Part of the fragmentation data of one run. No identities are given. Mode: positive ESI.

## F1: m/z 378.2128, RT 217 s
95.0702 8
97.0654 29
99.0367 33
101.1069 20
113.0998 29
115.1197 32
123.1428 21
125.0884 8
139.0896 11
141.1008 23
155.0989 9
157.1203 33
248.2837 22
318.2388 10
343.1737 19
360.2815 57
361.1608 51
378.2132 100

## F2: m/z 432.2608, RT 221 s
97.1190 5
99.1071 6
303.2481 5
313.2504 7
320.9408 10
323.0196 9
345.2373 8
371.2788 6
373.0621 7
375.2576 7
382.2972 7
387.2877 9
389.2432 5
397.4375 6
398.2885 10
415.2546 78
416.2090 100
416.8268 5

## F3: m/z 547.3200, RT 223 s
255.1415 10
265.0424 12
357.1665 15
359.1635 11
417.1849 64
426.9093 10
449.1667 24
459.2564 25
473.2491 10
487.3347 26
489.1620 38
503.3482 20
511.3922 19
512.3866 54
528.6472 28
529.3603 100
530.3055 81
538.4314 18

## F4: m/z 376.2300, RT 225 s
99.0713 36
109.1473 5
111.0726 8
113.0488 9
115.1055 5
123.0092 5
157.0993 50
171.0884 7
215.1099 5
246.2122 6
299.1793 7
313.2074 7
316.2673 5
331.2630 5
341.0567 37
358.3852 26
359.1877 100
376.2284 31

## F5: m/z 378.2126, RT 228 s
97.1027 42
99.0418 69
101.0800 21
111.0872 33
113.1239 35
123.1650 28
137.0760 17
139.0715 14
141.1231 32
157.0151 61
231.2065 15
248.1405 46
290.3354 15
320.2437 14
343.1589 27
359.3177 21
360.2205 94
361.1341 100

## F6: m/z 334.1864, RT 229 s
97.1144 26
99.0596 19
101.1265 53
109.1479 22
113.1368 19
115.1290 17
123.1010 18
139.0656 11
149.1633 32
157.1155 26
167.0962 16
169.1097 34
171.0673 24
204.2399 12
257.2211 14
299.2477 13
316.3386 56
317.2329 100

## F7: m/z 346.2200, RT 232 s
99.0569 4
113.0639 5
115.1326 6
157.1472 3
295.2424 4
301.1988 6
311.2771 7
328.2634 20
329.1893 100

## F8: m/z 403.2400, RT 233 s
197.1956 9
213.1211 7
255.1288 8
271.1954 9
283.2130 10
287.2683 7
305.1510 7
315.2514 6
326.2970 9
329.1952 21
343.2332 12
345.3191 14
357.2299 13
358.4194 10
367.3431 11
368.2220 14
385.3008 100
386.2467 66

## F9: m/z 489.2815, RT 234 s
211.1636 6
277.2214 6
297.1279 7
317.1809 7
349.2713 8
359.1748 16
389.4722 8
391.0771 9
401.2874 24
429.2504 23
431.3175 11
443.4683 6
445.1706 11
453.3670 13
454.3508 19
471.2911 100
472.2593 66
480.8791 74

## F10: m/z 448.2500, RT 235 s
97.0698 10
98.9524 15
111.0479 8
113.0288 13
115.0846 15
123.1332 10
125.0875 9
141.1526 9
157.0690 13
169.0670 25
204.1143 9
318.1805 32
371.1539 12
381.3017 8
385.3097 8
413.2338 20
430.3596 36
431.2310 100

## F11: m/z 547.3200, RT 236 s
211.2453 9
269.1750 13
357.2765 14
359.2372 9
415.3022 9
417.2715 45
449.0956 11
459.2434 18
470.2562 9
487.3359 27
489.4620 20
501.2439 13
512.2969 42
515.4166 10
528.7285 37
529.4224 100
530.2978 51
538.6795 14

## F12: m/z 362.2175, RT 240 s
97.0466 15
99.0985 25
101.1398 10
109.1431 6
111.0747 7
113.0670 16
115.1114 8
123.1389 12
139.1206 5
141.0418 6
157.0691 15
181.1089 6
232.1368 8
270.8872 6
299.2073 10
327.0731 12
344.3939 29
345.1599 100

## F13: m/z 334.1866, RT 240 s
101.1192 34
109.1310 13
113.1246 26
115.0799 21
123.1372 12
149.1686 12
157.1574 17
167.1718 21
169.1691 31
171.1920 21
187.1441 11
204.2112 16
243.1024 12
274.3221 18
288.3034 12
299.2214 16
316.2003 54
317.1802 100

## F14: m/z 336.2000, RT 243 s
123.1372 16
164.2008 9
173.0956 7
180.1765 7
218.2234 8
222.1136 22
240.2061 9
248.2365 18
274.2955 7
276.2757 13
277.0872 9
278.2614 11
290.2516 12
294.3226 8
300.1739 15
301.1684 10
318.2369 100
319.1722 77

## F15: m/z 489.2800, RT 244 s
283.0840 9
357.2700 9
359.1653 17
369.2958 8
375.2822 6
391.2974 9
401.3246 19
412.3419 8
415.3003 7
426.4069 6
429.3234 21
431.3358 10
443.1440 10
453.3642 12
454.3009 17
471.2669 100
472.3488 68
480.8517 55

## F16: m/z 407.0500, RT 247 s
329.0169 1
330.0112 2
407.0513 100

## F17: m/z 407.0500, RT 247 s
123.0884 10
307.2057 16
319.3677 18
347.2007 23
361.2702 11
371.2917 15
388.3226 21
389.2900 100
390.2760 14

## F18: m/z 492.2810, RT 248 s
99.0935 10
111.0378 16
113.1369 19
123.0132 15
125.0785 9
141.1554 10
157.0580 22
169.0741 11
362.2493 30
415.1552 14
417.2724 10
432.1566 39
434.3247 9
447.3116 12
457.1024 42
473.2579 14
474.3399 81
475.1764 100

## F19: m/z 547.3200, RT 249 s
345.1107 13
359.2167 13
417.2502 55
449.1086 13
459.3850 18
470.3668 8
471.3708 9
473.3869 9
487.2408 23
489.2637 17
501.4311 13
503.2740 16
511.4424 17
512.2995 27
528.7217 24
529.4677 100
530.3097 78
538.4089 12

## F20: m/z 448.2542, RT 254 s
97.1215 13
99.0408 23
109.0446 15
111.0241 11
113.1499 16
115.0858 19
123.0769 20
141.0760 12
157.0894 20
169.0431 35
187.1784 12
204.0923 13
318.2385 43
371.1763 16
413.2438 30
430.4228 38
431.2198 100
448.2589 52

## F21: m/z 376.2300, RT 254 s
99.0482 35
109.1354 6
111.0631 6
113.0288 9
115.0252 7
123.0476 6
125.0621 5
127.0347 4
141.1167 6
157.0575 42
169.0813 10
171.1615 5
299.2029 8
313.0887 5
341.1682 28
358.3383 24
359.1778 100
376.2296 32

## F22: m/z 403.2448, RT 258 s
99.0961 11
110.9934 4
113.1108 4
115.0436 5
125.1658 3
139.0677 4
143.0845 4
157.1011 8
169.1208 4
242.9561 4
327.1923 7
341.0661 5
344.2423 5
346.3080 3
359.0633 4
369.1594 16
386.3660 28
387.1646 100

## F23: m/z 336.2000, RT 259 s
99.0731 6
101.1257 7
111.1349 9
113.1335 6
115.1399 17
123.1571 14
137.1799 5
157.1309 5
164.1925 9
178.1916 5
204.2599 7
206.1630 8
276.3323 17
285.0977 6
294.2453 8
301.2849 10
318.1912 100
319.2142 36

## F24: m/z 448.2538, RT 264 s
97.0392 12
99.0740 16
109.1075 12
111.0821 11
112.9952 12
114.9952 21
123.0834 14
141.1397 10
157.0837 16
169.0448 29
204.0924 11
318.2585 33
371.2160 11
381.2965 9
397.2020 9
413.0413 29
430.4343 27
431.2119 100

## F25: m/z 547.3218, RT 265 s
237.1227 9
415.1236 14
417.3252 56
449.0397 17
459.2353 18
471.3322 12
473.2107 12
485.2674 11
487.2891 42
489.3821 20
501.5027 17
503.4456 17
511.3488 17
512.2988 35
528.6851 48
529.4359 100
530.3586 91
538.7336 17

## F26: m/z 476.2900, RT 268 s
99.0719 4
111.1046 4
113.0519 10
123.0540 8
125.1194 4
157.1473 7
215.1805 5
346.1978 13
399.2027 9
413.1928 4
416.2849 4
423.2679 4
425.2671 4
441.3419 17
457.3423 6
458.4543 25
459.2753 100
476.2911 28

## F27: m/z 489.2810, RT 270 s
269.2027 13
357.3544 9
359.2295 14
391.2536 9
393.3667 8
401.2462 14
412.2366 11
429.2985 15
431.1608 11
443.1185 14
444.2408 10
445.3939 13
447.2135 7
453.3269 12
454.3070 17
471.2691 100
472.2534 86
480.8268 60

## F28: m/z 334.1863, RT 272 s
99.1158 18
101.0089 27
109.1389 22
115.0658 19
123.1216 24
141.0848 11
149.1576 21
157.1134 13
167.0975 22
169.0947 32
171.0941 29
211.1266 11
215.2395 10
257.1605 12
267.2324 10
299.1641 22
316.1801 57
317.1965 100

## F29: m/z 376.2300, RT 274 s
97.1083 9
99.0675 34
101.0837 6
109.0879 6
113.0650 8
115.0766 6
141.1245 9
153.1131 5
157.0689 51
169.1797 6
171.1615 4
246.1566 4
299.1951 6
313.1627 4
316.3065 6
341.1856 41
358.3506 24
359.2033 100

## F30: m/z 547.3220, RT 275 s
123.0899 7
333.2357 8
342.9887 9
359.2233 10
417.2945 35
427.0754 7
447.2902 7
449.1868 10
459.3609 15
473.1884 7
485.4840 9
487.1764 28
489.1913 20
501.4182 8
511.5086 13
512.3282 40
529.2551 100
530.2440 74

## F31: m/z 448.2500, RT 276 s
97.0520 20
99.0103 19
109.0329 14
113.0161 16
115.0459 18
123.1486 16
137.0591 9
141.1511 16
157.0185 18
169.0091 29
187.1240 13
204.1950 12
301.2744 10
318.2189 36
371.2565 15
413.1339 30
430.4362 42
431.2114 100

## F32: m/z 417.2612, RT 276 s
97.0865 8
99.0981 12
111.0651 6
113.0590 10
123.0904 5
127.0869 4
141.1021 5
157.1401 13
169.1617 7
288.2987 5
341.2323 17
355.2431 6
358.1891 7
367.2902 5
373.2769 8
383.1915 25
400.2751 17
401.2056 100

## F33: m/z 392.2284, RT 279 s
97.1230 18
99.0876 33
101.0303 9
111.0561 11
113.0081 24
115.0490 19
137.1262 8
149.0172 10
153.0936 8
157.0977 27
262.2056 11
329.2160 8
332.1440 9
341.2018 9
356.0597 12
357.0819 33
374.2437 67
375.1467 100

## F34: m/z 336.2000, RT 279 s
97.0646 68
99.0441 44
101.8805 42
111.0797 39
115.0751 47
131.0705 55
142.9122 35
162.1281 52
164.1065 52
165.1923 36
188.8244 41
204.1400 53
222.1521 46
258.1082 35
274.2897 40
318.1514 35
318.2092 100
321.7273 34

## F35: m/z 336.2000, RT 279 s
97.0901 6
99.0521 11
115.0728 9
123.1373 11
135.1593 6
137.1400 8
141.1704 8
163.2048 6
204.2629 10
222.1367 18
248.1659 12
259.2709 6
276.1960 19
278.2367 20
290.2408 9
300.3042 6
318.2701 100
319.2120 52

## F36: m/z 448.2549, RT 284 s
97.0698 14
99.0432 13
109.0566 9
113.0496 13
115.1004 16
123.0511 13
125.0827 9
141.1240 11
157.0853 13
169.0634 25
204.1724 9
229.0793 8
318.1569 35
371.2107 11
385.3029 9
413.2128 27
430.3333 25
431.1695 100

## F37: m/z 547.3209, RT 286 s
362.3309 8
417.2779 32
431.3399 10
433.3215 10
443.3593 8
447.4873 8
449.2380 8
459.1814 13
487.2986 29
489.2457 24
503.1454 16
511.3280 10
512.3149 29
515.3336 9
517.1644 8
528.7189 22
529.5186 100
530.4254 55

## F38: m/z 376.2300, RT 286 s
99.0241 34
101.1288 5
109.0998 7
111.0750 9
113.0583 12
115.1131 5
123.0577 10
125.0944 5
141.0210 6
157.0698 52
169.1829 9
171.1559 6
299.1642 9
331.2560 5
340.3635 7
341.2173 36
358.4013 38
359.2133 100

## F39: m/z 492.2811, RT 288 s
111.0547 23
113.0717 15
115.1233 12
123.1055 16
157.1361 16
171.1176 11
248.1494 14
287.1310 10
304.1585 11
362.2434 45
417.0020 12
429.2039 9
432.3349 21
457.2989 45
473.5336 30
474.3633 92
475.3116 100
483.3342 12

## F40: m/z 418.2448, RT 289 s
141.1623 7
289.2515 7
305.1868 7
319.2646 10
331.2664 13
342.1558 9
343.3232 7
357.3519 9
359.3228 19
361.2571 20
363.2682 8
373.3136 13
375.3621 10
377.2602 9
383.0477 8
384.1466 11
401.2530 100
402.2753 52

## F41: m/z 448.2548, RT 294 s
97.1059 14
99.0566 15
101.1072 11
111.0304 13
113.0497 14
115.0591 20
123.0511 16
140.9841 12
157.0276 19
169.0937 31
187.1078 11
204.1568 10
318.2456 31
371.2554 12
403.3528 13
413.2130 34
430.4298 40
431.2370 100

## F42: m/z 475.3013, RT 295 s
99.0207 4
111.0281 6
113.0957 8
123.1261 10
139.1454 4
157.0437 10
169.0938 5
215.1581 4
346.2957 16
399.2531 6
401.2479 5
413.0994 4
416.2703 7
425.3678 4
441.2794 23
457.3744 9
458.4260 25
459.2656 100

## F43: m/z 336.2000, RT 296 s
97.0880 13
101.1228 7
109.1087 6
111.1280 5
112.9438 8
122.8505 6
164.1003 7
189.2327 5
204.1731 6
206.1056 6
222.1829 14
276.2621 10
278.1159 6
294.0497 10
300.2906 12
301.2081 6
318.1719 100
319.2052 33

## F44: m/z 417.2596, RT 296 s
99.1211 9
109.1293 4
111.0999 6
113.0995 9
115.1277 5
123.1401 9
139.1083 6
153.1156 5
157.0661 14
169.1445 6
288.2354 4
341.2445 15
343.2576 5
355.3409 4
358.3010 7
383.0851 28
400.2611 23
401.2309 100

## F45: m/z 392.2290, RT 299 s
97.1309 13
99.0875 24
101.1063 15
111.1273 14
113.0946 31
115.0994 16
123.0452 11
125.1307 9
157.0343 24
171.1378 9
262.2351 9
329.2080 12
334.2670 11
341.2615 12
357.2169 32
373.4096 9
374.2843 79
375.2200 100

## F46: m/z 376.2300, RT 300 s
99.0284 36
109.1065 4
111.1485 8
113.1299 7
115.1011 8
123.0808 5
141.0717 5
157.0452 40
169.1507 10
171.1496 4
246.1454 4
299.1374 8
313.1803 4
316.2866 4
331.2264 4
341.2519 34
358.2629 23
359.1884 100

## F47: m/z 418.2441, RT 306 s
97.0783 5
275.2047 9
289.3506 10
293.1815 5
331.2207 14
342.2859 5
345.0832 13
357.3049 6
359.1739 16
361.3318 13
363.1422 9
373.3193 9
375.2130 7
377.1607 9
383.3203 20
384.2751 9
401.2718 100
402.2422 46

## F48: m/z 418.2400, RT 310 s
97.0931 5
99.0640 11
113.0200 8
115.1480 4
123.0507 10
141.0434 5
153.0545 5
157.0732 11
283.2987 4
341.2096 9
343.2242 5
355.2140 6
358.3321 8
373.1604 6
382.3308 4
383.2097 22
400.2950 22
401.2080 100

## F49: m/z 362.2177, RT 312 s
95.1122 6
97.0967 14
99.0330 18
101.1168 12
111.0558 7
113.0815 12
115.0842 7
123.1153 8
141.0525 4
157.0984 11
215.2180 4
232.1332 6
302.2350 6
305.2319 3
326.0520 3
327.2137 10
344.3283 17
345.1386 100

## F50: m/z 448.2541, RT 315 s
97.0735 14
99.1001 19
101.1036 11
109.0969 10
111.1303 10
113.0933 16
115.1287 18
123.1492 16
141.1009 19
157.1103 15
169.1126 27
204.1515 10
318.2816 34
371.2921 19
403.3503 13
413.2245 36
430.4041 49
431.2484 100

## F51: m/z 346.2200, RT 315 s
99.1274 4
111.0892 4
113.0501 8
269.1955 3
271.1337 5
283.2506 3
295.1997 5
301.2649 5
311.2816 5
328.2628 17
329.1966 100

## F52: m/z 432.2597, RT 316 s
97.1139 4
99.0510 7
113.0117 6
115.1417 4
123.1538 3
153.1248 3
157.1788 4
171.1960 4
302.2105 8
355.3570 5
369.3453 4
381.2756 3
397.1646 13
413.7813 5
414.6614 17
415.2736 100
415.9749 3

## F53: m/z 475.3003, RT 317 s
99.0623 4
109.0140 4
111.0994 7
113.0325 10
123.1356 8
157.1718 6
169.1937 4
181.1401 4
346.2537 14
399.2387 10
401.1959 5
416.2262 6
420.2797 7
425.2881 5
441.3736 18
457.3940 8
458.5257 27
459.3271 100

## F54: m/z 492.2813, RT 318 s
111.0970 18
113.0192 29
123.0239 23
125.1415 10
137.1687 15
140.9924 12
156.9922 21
171.2209 9
248.1122 15
362.2039 53
415.2474 10
417.2071 10
432.3387 19
457.3329 31
473.3950 25
474.4113 100
475.2592 73
483.7165 9

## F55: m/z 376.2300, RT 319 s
99.0708 35
111.0727 6
113.0397 12
115.1113 9
123.1400 8
125.1082 5
127.0472 5
141.1239 6
157.0920 56
169.1061 12
299.1991 7
301.1811 5
316.0947 8
331.2271 8
341.2112 41
357.4168 8
358.3340 27
359.2042 100

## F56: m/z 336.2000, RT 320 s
99.0978 8
101.1176 6
112.9887 8
115.0969 5
123.1304 12
131.0131 7
196.2260 5
206.1093 5
222.2083 7
248.2226 6
276.2246 11
278.2050 7
290.1655 8
294.2923 5
300.2274 10
301.1817 5
318.2132 100
319.1883 25

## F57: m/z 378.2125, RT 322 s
97.0728 61
99.0367 100
101.0825 42
109.0739 27
111.0639 64
113.0783 60
115.1408 81
123.0990 48
141.1311 46
157.0431 57
248.2067 47
290.2437 17
311.1418 25
315.3073 21
318.1270 40
343.2428 18
360.3707 86
361.2810 84

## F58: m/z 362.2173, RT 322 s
97.1365 18
99.0461 21
113.1136 14
115.0641 12
123.0798 15
141.1293 5
157.1428 18
181.1622 7
215.1676 4
232.1015 6
271.1817 5
285.0847 4
317.2517 4
326.3251 5
327.1862 9
344.3276 19
345.1752 100
362.2130 67

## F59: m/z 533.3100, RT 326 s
97.0655 7
115.0748 6
123.0803 7
133.0854 8
233.2695 7
243.1706 7
249.0897 7
288.9099 22
300.9115 12
304.9058 10
317.9131 9
347.9240 24
365.9961 7
415.8622 16
473.8709 8
474.8717 100
492.8820 14
507.5230 7

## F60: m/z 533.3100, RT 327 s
343.2308 11
345.3681 11
401.3096 10
403.2493 38
445.3434 13
457.3015 13
459.3736 10
471.4732 10
473.2927 24
475.1780 34
487.4737 16
497.4639 15
498.3365 23
515.3983 100
516.3340 53
522.0734 10
525.0534 51
527.5721 12

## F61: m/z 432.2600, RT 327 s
99.0757 5
111.0437 4
113.0763 7
123.1481 4
125.1485 3
127.1095 4
153.1303 3
157.0863 5
171.0571 4
302.3160 8
355.3420 4
381.2887 6
397.3104 14
415.2676 100

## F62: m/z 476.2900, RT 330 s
98.9879 5
113.0262 10
115.0869 4
123.0704 9
136.9647 4
157.0661 8
181.1514 5
215.0855 4
329.2437 4
346.1606 12
399.2416 8
416.1577 5
420.3261 10
431.3531 4
441.1252 23
457.4180 12
458.4832 22
459.2316 100

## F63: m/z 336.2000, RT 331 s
97.1075 7
99.1152 7
131.0871 5
157.1346 6
162.1751 6
180.1852 5
206.0892 6
210.0558 5
222.2487 10
236.1412 8
276.1596 13
278.0929 11
290.2604 10
292.1222 11
300.2277 21
301.1143 10
318.2122 100
319.2353 42

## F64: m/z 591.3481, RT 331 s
361.2478 13
363.2805 12
405.2460 10
461.2558 53
471.2906 10
503.4711 19
517.3968 11
529.3786 11
531.2328 40
533.3528 42
545.3981 13
547.2211 21
555.5869 17
556.4259 19
572.7598 31
573.4802 100
574.5018 81
582.6484 14

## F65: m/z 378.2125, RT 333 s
95.1154 15
97.1148 51
99.0641 60
101.1171 39
113.0086 55
123.0704 30
131.1147 14
137.0792 18
139.1842 12
141.0678 34
142.1655 18
157.0396 35
231.2037 12
248.1401 42
318.2702 25
343.2195 26
360.2515 100
361.1956 86

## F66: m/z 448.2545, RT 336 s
97.0826 15
99.1360 18
101.0666 9
109.1176 10
111.0932 9
113.0660 15
115.0872 16
123.0602 18
137.0513 8
141.0815 15
157.0786 18
169.0585 34
318.2017 33
371.1241 13
403.3315 14
413.1733 35
430.4038 44
431.2397 100

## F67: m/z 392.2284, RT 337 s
97.0006 25
99.0356 27
111.0915 12
113.0214 37
115.1032 15
123.0375 19
141.0244 10
149.1062 13
157.0171 29
262.1667 14
315.2420 11
329.1607 13
332.0283 20
341.2888 11
357.1790 31
373.2965 21
374.3542 100
375.2608 96

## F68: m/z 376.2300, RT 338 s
95.0301 4
99.0430 35
101.1306 6
113.0815 10
115.0878 8
123.0926 6
141.0523 7
157.0677 51
169.1475 6
171.1883 6
299.2198 7
313.1717 6
316.2987 7
331.2969 4
340.3977 4
341.2900 33
358.4117 31
359.1757 100

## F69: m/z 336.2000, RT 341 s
101.1395 10
115.1317 8
123.1452 4
131.1014 4
155.2025 4
164.2152 5
169.1501 4
178.1533 4
222.1711 10
248.2887 7
262.2603 4
276.1828 18
278.3153 5
290.2097 10
300.2330 8
301.2043 8
318.2378 100
319.1701 25

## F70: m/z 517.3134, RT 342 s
122.9642 9
255.0971 14
269.2661 9
300.2560 10
313.2182 11
387.2770 27
423.3280 9
429.1535 15
441.3539 13
454.0778 12
457.1513 24
459.2933 30
473.2953 10
481.3472 15
482.3632 24
498.7309 12
499.3742 100
500.3506 65

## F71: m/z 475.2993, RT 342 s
99.0461 4
111.1008 4
113.0709 8
123.1176 12
139.1453 4
157.1437 8
169.1358 5
215.1288 6
346.2811 17
399.2891 8
416.3680 7
419.4110 6
420.2636 19
425.2875 5
441.2328 22
457.3891 10
458.5588 28
459.2967 100

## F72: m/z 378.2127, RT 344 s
95.0349 26
97.0563 69
99.0421 82
109.1137 20
111.0532 28
113.0860 61
115.1066 42
123.0548 43
137.1693 23
141.1465 30
142.1034 20
157.1456 64
170.8761 19
248.1506 54
332.3086 18
343.2086 30
360.2532 100
361.2660 78

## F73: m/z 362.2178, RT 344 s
97.1270 12
111.0914 10
113.0731 16
115.1328 11
123.1164 11
141.0043 5
157.0482 13
171.2017 5
181.1748 8
215.0167 8
232.2375 6
271.2417 4
302.2239 6
303.2356 7
307.1358 4
327.3377 11
344.3241 24
345.2006 100

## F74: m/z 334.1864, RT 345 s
97.0307 42
101.1252 34
109.1385 14
111.1228 14
113.1396 31
115.0913 36
127.1304 13
145.1353 8
149.0989 13
155.0515 9
157.1005 18
167.0517 23
169.1430 23
171.1420 31
204.2069 10
299.1908 16
316.2452 81
317.1882 100

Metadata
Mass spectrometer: LTQ Velos ETD
Study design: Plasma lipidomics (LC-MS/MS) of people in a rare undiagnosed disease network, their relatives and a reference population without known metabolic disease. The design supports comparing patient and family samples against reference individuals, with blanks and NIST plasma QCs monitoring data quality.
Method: LC-MS/MS lipidomics positive mode
Run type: blank
Title: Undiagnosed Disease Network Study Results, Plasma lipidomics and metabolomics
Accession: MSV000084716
